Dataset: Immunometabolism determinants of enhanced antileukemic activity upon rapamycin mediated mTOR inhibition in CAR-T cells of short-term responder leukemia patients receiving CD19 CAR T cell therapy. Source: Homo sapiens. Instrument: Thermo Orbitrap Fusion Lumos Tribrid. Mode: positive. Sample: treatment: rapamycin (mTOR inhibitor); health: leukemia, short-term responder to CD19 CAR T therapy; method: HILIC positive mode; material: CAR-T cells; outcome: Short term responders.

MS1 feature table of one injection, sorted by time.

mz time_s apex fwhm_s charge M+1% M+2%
81.070 99 1.5e5 34 - - -
453.369 99 1.4e5 4 - - -
410.238 99 1.4e5 14 - - -
311.206 99 1.3e5 5 - - -
446.384 99 1.3e5 3 - - -
179.107 99 1.3e5 38 - - -
401.159 99 1.2e5 6 - - -
193.134 99 1.2e5 10 - - -
474.327 100 2.6e5 3 - - -
372.259 100 3.3e5 3 - - -
518.353 100 2.2e5 4 - - -
110.060 100 1.8e5 9 - - -
429.089 100 1.6e5 35 - - -
230.175 100 1.6e5 11 - - -
218.154 100 1.2e5 27 - - -
363.289 101 2.1e5 6 - - -
254.212 101 1.6e5 3 - - -
272.222 101 1.4e5 5 - - -
201.976 101 1.3e5 12 - - -
139.988 101 1.2e5 14 - - -
550.628 102 2.0e5 6 - - -
141.091 102 1.2e5 82 - - -
179.118 102 2.7e5 6 - - -
137.096 102 2.0e5 14 - - -
253.165 102 1.6e5 5 - - -
766.536 102 1.3e5 9 - - -
778.572 102 1.2e5 11 - - -
102.124 102 1.2e5 4 - - -
154.086 102 1.2e5 69 - - -
416.286 103 2.5e5 5 - - -
239.106 103 1.8e5 17 - - -
283.117 103 1.5e5 2 - - -
227.128 103 1.2e5 20 - - -
340.348 103 1.1e5 29 - - -
754.571 103 1.5e5 34 - - -
796.583 103 1.3e5 6 - - -
86.060 103 1.3e5 19 - - -
339.289 104 5.1e5 11 - - -
718.537 104 2.4e5 13 - - -
402.358 104 1.2e5 12 - - -
629.195 104 1.2e5 49 - - -
107.967 104 1.2e5 8 - - -
97.040 104 2.5e5 5 - - -
284.331 104 1.3e5 10 - - -
97.076 105 5.7e5 13 - - -
137.065 105 2.0e5 46 - - -
812.614 105 1.4e5 23 - - -
408.223 105 1.4e5 9 - - -
337.274 105 1.2e5 10 - - -
747.572 105 3.2e5 27 - - -
460.312 105 2.3e5 5 - - -
314.218 105 1.6e5 4 - - -
720.552 105 1.2e5 21 - - -
340.293 106 1.3e5 10 - - -
117.066 107 6.7e5 3 - - -
251.975 107 1.9e5 7 - - -
121.966 107 1.4e6 5 - - -
80.021 107 3.2e5 5 - - -
289.007 108 4.6e5 12 1 27 -
654.333 108 3.3e5 2 - - -
247.981 108 2.0e5 6 - - -
81.045 109 7.8e5 4 - - -
212.149 109 2.5e5 5 - - -
321.131 109 2.2e5 6 - - -
217.105 109 9.6e5 5 1 9 -
299.149 109 2.7e5 5 - - -
89.071 109 2.1e5 6 - - -
504.338 109 1.8e5 5 - - -
80.049 110 4.9e5 5 - - -
198.185 110 2.8e5 7 - - -
358.244 110 2.5e5 5 - - -
135.080 110 2.3e5 5 - - -
180.175 110 1.5e5 7 - - -
168.123 111 1.1e6 5 - - -
89.060 111 6.2e5 6 - - -
130.086 111 2.9e5 7 - - -
153.139 111 1.8e5 6 - - -
133.086 111 3.2e5 6 - - -
289.293 111 1.2e5 14 - - -
266.173 112 2.3e5 6 - - -
394.155 112 3.1e5 6 1 31 -
258.279 112 1.5e5 28 - - -
540.447 112 1.3e5 14 - - -
701.559 112 1.3e5 29 - - -
292.191 112 1.2e5 9 - - -
80.049 113 1.5e6 3 1 4 -
124.052 113 8.5e5 5 - - -
119.060 113 5.9e5 5 - - -
96.044 113 2.9e5 6 - - -
168.983 113 2.5e5 153 - - -
402.270 113 1.9e5 6 - - -
378.071 113 1.6e5 4 - - -
346.132 113 1.5e5 24 - - -
361.045 113 1.4e5 5 - - -
776.558 113 1.2e5 32 - - -
703.540 113 1.1e5 14 - - -
647.459 113 8.8e5 8 - - -
372.347 113 2.5e5 9 - - -
200.128 113 1.5e5 31 - - -
707.541 113 1.5e5 17 - - -
